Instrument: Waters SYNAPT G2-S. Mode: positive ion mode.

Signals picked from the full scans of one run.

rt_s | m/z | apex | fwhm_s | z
444 | 220.919 | 4.8e2 | 5 | -
445 | 119.086 | 3.5e3 | 8 | -
445 | 279.232 | 1.1e3 | 5 | -
446 | 186.185 | 4.1e2 | 5 | -
450 | 337.235 | 8.6e2 | 8 | 1
450 | 125.986 | 5.0e2 | 49 | -
452 | 268.264 | 8.2e3 | 6 | 1
453 | 357.173 | 5.2e2 | 13 | -
453 | 171.120 | 3.8e2 | 6 | -
455 | 329.317 | 2.9e3 | 3 | -
455 | 307.188 | 1.6e3 | 8 | 1
456 | 435.198 | 1.6e3 | 3 | -
457 | 229.086 | 1.3e3 | 3 | -
458 | 350.254 | 2.4e3 | 25 | 1
458 | 346.311 | 2.3e3 | 6 | 1
458 | 796.416 | 4.6e2 | 21 | -
458 | 171.150 | 3.9e2 | 14 | -
459 | 175.133 | 6.8e3 | 4 | -
459 | 103.075 | 6.5e3 | 3 | -
459 | 518.324 | 4.8e3 | 4 | -
459 | 375.215 | 1.7e3 | 6 | -
459 | 337.258 | 5.3e2 | 4 | -
459 | 304.299 | 5.3e2 | 7 | -
460 | 542.324 | 2.6e3 | 6 | -
461 | 972.482 | 4.1e2 | 22 | 1
462 | 796.408 | 5.2e2 | 15 | -
462 | 277.217 | 5.0e2 | 4 | -
462 | 297.145 | 3.8e2 | 8 | -
464 | 732.546 | 6.0e2 | 6 | -
464 | 248.916 | 3.9e2 | 18 | -
465 | 144.992 | 5.4e2 | 36 | -
465 | 334.235 | 5.3e2 | 10 | -
466 | 454.329 | 3.9e3 | 3 | -
466 | 228.269 | 4.1e2 | 6 | -
467 | 494.324 | 4.7e3 | 4 | -
467 | 823.316 | 3.3e3 | 3 | -
467 | 818.360 | 2.6e3 | 7 | 1
467 | 839.293 | 1.7e3 | 5 | -
468 | 305.304 | 7.2e3 | 5 | -
468 | 640.346 | 9.5e2 | 7 | -
468 | 346.311 | 5.8e2 | 6 | -
468 | 145.033 | 4.8e2 | 8 | -
468 | 255.233 | 4.7e2 | 7 | -
470 | 337.274 | 5.1e3 | 5 | 1
470 | 579.293 | 2.6e3 | 13 | 1
470 | 619.284 | 9.9e2 | 4 | 1
470 | 561.282 | 9.2e2 | 5 | -
470 | 397.163 | 5.9e2 | 28 | 1
470 | 597.304 | 5.1e2 | 8 | -
470 | 329.174 | 4.3e2 | 6 | -
470 | 413.135 | 3.9e2 | 8 | -
471 | 184.073 | 1.2e3 | 3 | -
472 | 306.280 | 8.7e2 | 14 | -
473 | 327.078 | 4.0e3 | 4 | -
473 | 526.293 | 1.4e3 | 4 | -
474 | 568.340 | 5.3e3 | 3 | -
474 | 347.125 | 1.1e3 | 4 | -
475 | 319.225 | 4.7e2 | 31 | -
476 | 318.240 | 5.4e3 | 5 | 1
476 | 500.274 | 3.7e3 | 4 | -
477 | 502.329 | 5.4e3 | 5 | -
477 | 289.154 | 3.3e3 | 4 | -
477 | 544.337 | 3.0e3 | 5 | -
477 | 104.107 | 2.1e3 | 5 | -
477 | 564.303 | 1.6e3 | 3 | -
477 | 184.073 | 1.2e3 | 7 | -
477 | 211.110 | 5.6e2 | 3 | -
479 | 279.233 | 1.0e3 | 9 | -
479 | 580.298 | 4.2e2 | 8 | -
480 | 318.241 | 2.9e3 | 5 | -
480 | 296.259 | 1.0e3 | 8 | -
480 | 608.405 | 7.0e2 | 3 | -
481 | 413.268 | 1.1e3 | 4 | -
482 | 688.487 | 5.0e2 | 3 | -
482 | 334.212 | 4.4e2 | 12 | -
482 | 388.342 | 4.2e2 | 7 | -
483 | 314.284 | 1.8e3 | 5 | -
483 | 468.345 | 1.4e3 | 6 | -
484 | 496.340 | 8.3e3 | 4 | -
484 | 313.274 | 1.7e3 | 11 | -
484 | 595.281 | 5.6e2 | 5 | -
484 | 139.988 | 5.2e2 | 28 | -
486 | 296.295 | 2.9e3 | 6 | -
486 | 555.293 | 1.9e3 | 6 | 1
486 | 399.357 | 1.6e3 | 5 | -
486 | 105.034 | 1.0e3 | 9 | -
486 | 357.171 | 8.2e2 | 17 | -
486 | 351.193 | 7.4e2 | 10 | -
486 | 537.282 | 7.4e2 | 7 | -
486 | 413.136 | 6.9e2 | 12 | -
486 | 325.213 | 6.7e2 | 5 | -
486 | 374.342 | 5.9e2 | 8 | -
486 | 131.064 | 5.3e2 | 18 | -
486 | 286.311 | 5.2e2 | 7 | -
486 | 282.279 | 4.0e2 | 17 | -
487 | 381.110 | 2.5e3 | 5 | 1
487 | 812.443 | 1.9e3 | 22 | 1
487 | 163.076 | 1.5e3 | 7 | -
487 | 318.241 | 1.4e3 | 3 | -
487 | 653.406 | 7.5e2 | 4 | -
488 | 335.219 | 1.9e3 | 9 | 1
488 | 609.380 | 1.7e3 | 4 | -
488 | 212.237 | 1.5e3 | 4 | -
488 | 577.204 | 1.2e3 | 3 | -
488 | 556.273 | 1.1e3 | 5 | -
488 | 119.085 | 7.3e2 | 6 | -
488 | 660.487 | 5.4e2 | 7 | -
488 | 498.399 | 4.1e2 | 4 | -
488 | 445.265 | 3.7e2 | 9 | -
489 | 269.209 | 1.6e3 | 3 | -
489 | 528.410 | 1.3e3 | 3 | -
489 | 565.352 | 1.3e3 | 4 | 2
489 | 543.339 | 1.1e3 | 4 | 2
489 | 672.416 | 1.1e3 | 3 | -
489 | 313.234 | 8.2e2 | 4 | -
490 | 437.206 | 5.7e3 | 3 | -
490 | 299.163 | 4.6e3 | 3 | -
490 | 429.282 | 3.0e3 | 5 | 1
490 | 484.384 | 1.7e3 | 3 | -
490 | 440.357 | 1.3e3 | 3 | -
490 | 423.330 | 1.0e3 | 3 | -
490 | 521.327 | 8.5e2 | 5 | -
490 | 864.586 | 6.7e2 | 6 | 1
490 | 385.256 | 6.7e2 | 3 | -
490 | 133.086 | 5.2e2 | 5 | -
491 | 732.510 | 5.6e3 | 7 | 1
491 | 776.537 | 3.4e3 | 6 | 1
491 | 820.563 | 1.7e3 | 5 | 1
491 | 709.415 | 9.1e2 | 7 | 1
491 | 620.436 | 9.1e2 | 5 | -
491 | 445.260 | 8.8e2 | 5 | -
491 | 520.330 | 4.2e2 | 9 | -
491 | 737.465 | 3.9e2 | 6 | -
492 | 688.484 | 8.4e3 | 7 | 1
492 | 395.206 | 5.8e3 | 3 | -
492 | 227.201 | 5.7e3 | 7 | 1
492 | 489.283 | 3.7e3 | 4 | 1
492 | 451.326 | 2.5e3 | 5 | 1
492 | 149.024 | 2.4e3 | 4 | -
492 | 184.074 | 1.6e3 | 3 | -
492 | 665.386 | 1.4e3 | 8 | 1
492 | 467.229 | 1.0e3 | 5 | -
492 | 671.458 | 7.9e2 | 6 | 1
492 | 693.439 | 7.0e2 | 8 | -
492 | 753.437 | 6.1e2 | 6 | -
492 | 468.353 | 5.2e2 | 6 | -
492 | 345.263 | 5.1e2 | 7 | -
492 | 194.118 | 4.0e2 | 26 | -
493 | 539.379 | 6.6e3 | 7 | 1
493 | 522.355 | 6.4e3 | 4 | -
493 | 533.310 | 6.3e3 | 4 | 1
493 | 512.378 | 4.4e3 | 7 | 1
493 | 583.405 | 2.9e3 | 8 | 1
493 | 314.342 | 2.4e3 | 3 | -
493 | 627.432 | 1.6e3 | 7 | 1
493 | 962.416 | 1.0e3 | 5 | 1
493 | 277.216 | 8.1e2 | 5 | -
493 | 317.210 | 5.0e2 | 12 | -
493 | 389.289 | 4.2e2 | 7 | -
494 | 561.361 | 7.6e3 | 4 | 1
494 | 577.335 | 4.6e3 | 6 | 1
494 | 621.361 | 2.5e3 | 6 | 1
494 | 605.387 | 2.3e3 | 7 | 1
494 | 649.413 | 1.4e3 | 7 | 1
496 | 283.263 | 2.1e3 | 4 | -
496 | 285.168 | 7.3e2 | 4 | -
496 | 401.237 | 5.0e2 | 19 | -
497 | 301.141 | 6.8e3 | 4 | -
497 | 339.291 | 4.0e2 | 5 | -
498 | 480.309 | 4.0e3 | 7 | -
498 | 286.310 | 2.1e3 | 6 | 1
498 | 556.407 | 1.2e3 | 9 | -
498 | 263.237 | 6.8e2 | 30 | -
498 | 462.293 | 6.6e2 | 7 | -
499 | 320.256 | 2.2e3 | 7 | -
499 | 255.234 | 5.3e2 | 8 | -
499 | 270.316 | 4.3e2 | 7 | -
499 | 245.226 | 4.1e2 | 11 | -
500 | 400.342 | 7.7e2 | 8 | -
502 | 372.347 | 4.2e3 | 4 | -
502 | 504.342 | 3.1e3 | 5 | -
502 | 279.231 | 1.7e3 | 8 | 1
502 | 319.225 | 8.9e2 | 6 | -
502 | 445.268 | 5.5e2 | 16 | -
502 | 349.237 | 4.9e2 | 8 | -
503 | 378.263 | 6.1e2 | 7 | -
504 | 457.363 | 5.9e2 | 6 | -
504 | 357.147 | 4.8e2 | 18 | -
505 | 304.300 | 1.9e3 | 4 | 1
505 | 658.473 | 1.5e3 | 4 | -
505 | 428.373 | 1.3e3 | 6 | 1
505 | 449.265 | 9.7e2 | 6 | 1
505 | 557.408 | 4.4e2 | 26 | -
506 | 570.421 | 3.3e3 | 3 | -
506 | 582.377 | 3.3e3 | 3 | -
506 | 614.448 | 2.2e3 | 4 | -
506 | 630.479 | 5.1e2 | 6 | -
507 | 526.394 | 3.9e3 | 4 | -
507 | 483.369 | 7.3e2 | 5 | -
508 | 508.376 | 6.1e3 | 4 | -
508 | 227.201 | 6.0e3 | 4 | 1
508 | 228.232 | 2.6e3 | 5 | -
508 | 283.225 | 1.6e3 | 4 | -
508 | 810.557 | 9.6e2 | 4 | -
508 | 421.316 | 7.8e2 | 3 | -
509 | 510.356 | 2.2e3 | 6 | -
509 | 766.529 | 1.1e3 | 6 | 1
509 | 722.501 | 8.1e2 | 5 | 1
509 | 327.251 | 7.6e2 | 7 | -
509 | 730.495 | 6.5e2 | 5 | -
509 | 678.483 | 6.3e2 | 7 | -
509 | 393.319 | 4.4e2 | 5 | -
510 | 634.451 | 2.3e3 | 4 | 1
510 | 678.476 | 1.6e3 | 6 | 1
510 | 416.373 | 1.5e3 | 4 | -
511 | 590.426 | 3.4e3 | 4 | 1
511 | 358.368 | 3.3e3 | 5 | 1
511 | 313.214 | 2.3e3 | 4 | 1
511 | 329.188 | 6.6e2 | 3 | -
511 | 598.417 | 6.1e2 | 5 | -
511 | 269.248 | 5.7e2 | 5 | -
511 | 255.212 | 4.6e2 | 4 | -
511 | 554.391 | 4.1e2 | 5 | -
511 | 600.472 | 4.0e2 | 16 | -
512 | 546.399 | 4.0e3 | 4 | 1
512 | 331.225 | 3.7e3 | 5 | -
512 | 502.374 | 3.3e3 | 5 | 1
512 | 291.231 | 5.0e2 | 9 | -
512 | 668.465 | 4.6e2 | 4 | 2
513 | 458.348 | 1.9e3 | 4 | 1
513 | 375.251 | 1.5e3 | 4 | -
513 | 441.321 | 1.4e3 | 4 | -
513 | 397.294 | 1.3e3 | 7 | -
513 | 485.347 | 8.7e2 | 5 | -
513 | 227.128 | 7.1e2 | 4 | -
513 | 347.199 | 6.9e2 | 8 | -
513 | 314.342 | 6.6e2 | 5 | -
513 | 391.224 | 6.5e2 | 5 | -
513 | 414.321 | 6.4e2 | 4 | -
513 | 271.154 | 6.2e2 | 6 | -
513 | 457.233 | 4.4e2 | 12 | -
513 | 435.250 | 4.0e2 | 8 | -
514 | 369.385 | 7.2e2 | 5 | -
514 | 617.434 | 6.6e2 | 5 | -
514 | 814.556 | 3.8e2 | 4 | 1
515 | 566.382 | 5.3e3 | 6 | 1
515 | 282.281 | 5.8e2 | 8 | -
515 | 558.400 | 4.8e2 | 13 | 2
515 | 536.392 | 4.6e2 | 8 | -
516 | 319.285 | 1.2e3 | 11 | -
516 | 309.204 | 1.1e3 | 5 | -
516 | 551.393 | 6.2e2 | 6 | -
516 | 601.438 | 6.0e2 | 10 | -
516 | 417.240 | 5.8e2 | 13 | -
516 | 321.238 | 5.2e2 | 8 | -
516 | 526.387 | 4.6e2 | 5 | -
516 | 624.443 | 4.4e2 | 12 | -
518 | 363.251 | 2.6e3 | 6 | 1
518 | 379.225 | 1.0e3 | 7 | -
518 | 507.368 | 7.5e2 | 6 | -
518 | 551.346 | 7.2e2 | 5 | -
518 | 536.385 | 3.7e2 | 12 | -
519 | 350.265 | 1.4e3 | 10 | -
519 | 324.326 | 8.4e2 | 5 | -
519 | 407.335 | 8.4e2 | 5 | -
519 | 282.279 | 6.2e2 | 5 | -
520 | 268.300 | 1.9e3 | 4 | -
520 | 602.430 | 8.0e2 | 8 | -
520 | 407.277 | 6.6e2 | 6 | -
520 | 864.622 | 6.5e2 | 3 | -
520 | 315.231 | 6.5e2 | 5 | -
520 | 547.231 | 6.5e2 | 9 | 1
520 | 297.145 | 3.8e2 | 14 | -
521 | 592.399 | 9.2e2 | 5 | -
521 | 580.418 | 7.6e2 | 3 | -
521 | 503.202 | 7.4e2 | 8 | -
521 | 531.256 | 6.4e2 | 7 | -
522 | 732.545 | 2.9e3 | 3 | 1
522 | 776.572 | 1.7e3 | 4 | -
522 | 228.232 | 1.2e3 | 6 | -
522 | 591.258 | 5.0e2 | 8 | -
522 | 350.257 | 4.8e2 | 17 | -
522 | 602.425 | 4.2e2 | 16 | -
522 | 399.215 | 4.1e2 | 11 | -
522 | 575.284 | 4.0e2 | 8 | -
522 | 397.272 | 3.7e2 | 8 | -
523 | 688.521 | 4.7e3 | 4 | 1
523 | 311.295 | 2.1e3 | 5 | 1
523 | 368.259 | 1.0e3 | 4 | -
523 | 305.245 | 9.4e2 | 26 | 1
523 | 286.219 | 4.7e2 | 19 | -
523 | 492.364 | 4.3e2 | 14 | -
524 | 644.493 | 6.1e3 | 4 | 1
524 | 820.608 | 3.8e2 | 12 | -
525 | 600.468 | 6.9e3 | 4 | 1
525 | 672.525 | 1.2e3 | 5 | 1
525 | 737.263 | 1.0e3 | 6 | -
525 | 539.415 | 9.6e2 | 3 | -
525 | 439.383 | 4.5e2 | 7 | -
526 | 451.363 | 5.6e3 | 3 | -
526 | 495.388 | 3.3e3 | 4 | 1
526 | 385.154 | 2.2e3 | 3 | -
526 | 533.343 | 1.6e3 | 4 | -
526 | 369.347 | 1.2e3 | 5 | -
526 | 489.318 | 1.2e3 | 6 | -
526 | 473.345 | 9.0e2 | 6 | -
526 | 618.419 | 7.9e2 | 4 | -
526 | 577.369 | 5.8e2 | 5 | -
526 | 526.386 | 5.3e2 | 5 | -
526 | 517.370 | 4.2e2 | 8 | -
526 | 327.199 | 3.9e2 | 21 | -
527 | 424.363 | 7.7e3 | 4 | 1
527 | 341.266 | 7.7e3 | 4 | 1
527 | 312.363 | 7.6e3 | 5 | 1
527 | 319.284 | 4.5e3 | 5 | 1
527 | 357.240 | 3.3e3 | 5 | -
527 | 151.097 | 3.0e3 | 4 | -
527 | 385.292 | 2.6e3 | 4 | -
527 | 429.318 | 2.3e3 | 4 | 1
527 | 133.086 | 2.1e3 | 4 | -
527 | 195.123 | 2.1e3 | 4 | -
527 | 401.266 | 2.0e3 | 4 | -
527 | 429.261 | 1.7e3 | 3 | -
527 | 445.294 | 1.2e3 | 7 | -
527 | 380.337 | 1.2e3 | 3 | -
527 | 428.373 | 1.1e3 | 4 | 1
527 | 257.248 | 8.9e2 | 7 | -
527 | 177.113 | 8.7e2 | 6 | -
527 | 239.149 | 7.1e2 | 5 | -
528 | 400.378 | 4.1e3 | 4 | 1
528 | 371.162 | 5.5e2 | 7 | -
528 | 467.205 | 5.4e2 | 13 | -
528 | 173.079 | 5.3e2 | 14 | -
528 | 747.567 | 4.1e2 | 13 | -
528 | 413.289 | 4.0e2 | 7 | -
529 | 374.304 | 9.4e2 | 5 | -
529 | 583.324 | 6.9e2 | 10 | -
530 | 336.251 | 1.1e3 | 3 | -
530 | 395.206 | 6.4e2 | 10 | -
530 | 600.476 | 5.9e2 | 3 | -
530 | 670.508 | 5.8e2 | 3 | -
530 | 486.343 | 4.8e2 | 4 | -
531 | 367.246 | 1.1e3 | 6 | -
531 | 368.256 | 6.2e2 | 9 | -
531 | 909.716 | 4.1e2 | 7 | -
532 | 842.584 | 9.1e2 | 6 | -
532 | 645.455 | 5.0e2 | 11 | -
534 | 427.245 | 1.6e3 | 5 | 1
534 | 429.259 | 1.3e3 | 9 | -
534 | 754.533 | 1.3e3 | 5 | -
534 | 413.266 | 1.2e3 | 10 | 1
534 | 393.240 | 1.2e3 | 15 | -
534 | 443.219 | 1.2e3 | 5 | -
534 | 383.363 | 1.2e3 | 6 | -
534 | 798.557 | 9.4e2 | 5 | 1
534 | 514.377 | 7.5e2 | 7 | 2
534 | 417.240 | 7.0e2 | 10 | -
534 | 492.361 | 6.3e2 | 6 | -
534 | 557.410 | 4.6e2 | 9 | -
534 | 297.242 | 4.5e2 | 12 | -
534 | 337.103 | 3.8e2 | 10 | -
535 | 489.209 | 1.0e3 | 49 | -
535 | 444.404 | 7.0e2 | 7 | -
535 | 710.497 | 5.1e2 | 7 | -
535 | 417.237 | 4.0e2 | 17 | -
536 | 311.256 | 7.8e3 | 6 | 1
536 | 730.569 | 1.2e3 | 4 | 1
536 | 327.230 | 1.0e3 | 11 | -
536 | 768.546 | 9.1e2 | 8 | 1
536 | 710.511 | 6.8e2 | 6 | 1
536 | 812.574 | 5.8e2 | 7 | 1
536 | 878.648 | 5.2e2 | 7 | -
536 | 681.498 | 4.7e2 | 8 | -
536 | 726.530 | 4.6e2 | 9 | -
537 | 834.614 | 1.5e3 | 4 | 1
537 | 133.064 | 8.4e2 | 5 | -
537 | 484.253 | 5.2e2 | 26 | -
537 | 508.383 | 4.2e2 | 12 | -
537 | 550.427 | 4.1e2 | 13 | -
538 | 790.589 | 1.8e3 | 5 | 1
538 | 724.520 | 1.4e3 | 6 | -
538 | 636.468 | 1.2e3 | 6 | 1
538 | 510.393 | 1.2e3 | 5 | -
538 | 553.372 | 6.8e2 | 3 | -
538 | 598.455 | 4.5e2 | 11 | -
538 | 307.263 | 4.1e2 | 15 | -
539 | 702.536 | 4.1e3 | 4 | 1
539 | 746.562 | 2.2e3 | 6 | -
539 | 680.494 | 1.2e3 | 9 | -
539 | 575.415 | 5.0e2 | 7 | -
539 | 644.491 | 3.7e2 | 16 | -
540 | 658.510 | 5.8e3 | 4 | 1
540 | 427.245 | 1.1e3 | 7 | -
540 | 217.105 | 4.2e2 | 19 | -
541 | 614.484 | 6.9e3 | 4 | 1
541 | 256.264 | 4.8e3 | 3 | -
541 | 591.216 | 6.3e2 | 11 | -
541 | 453.260 | 5.6e2 | 9 | -
541 | 427.306 | 5.2e2 | 7 | -
541 | 635.416 | 4.5e2 | 10 | -
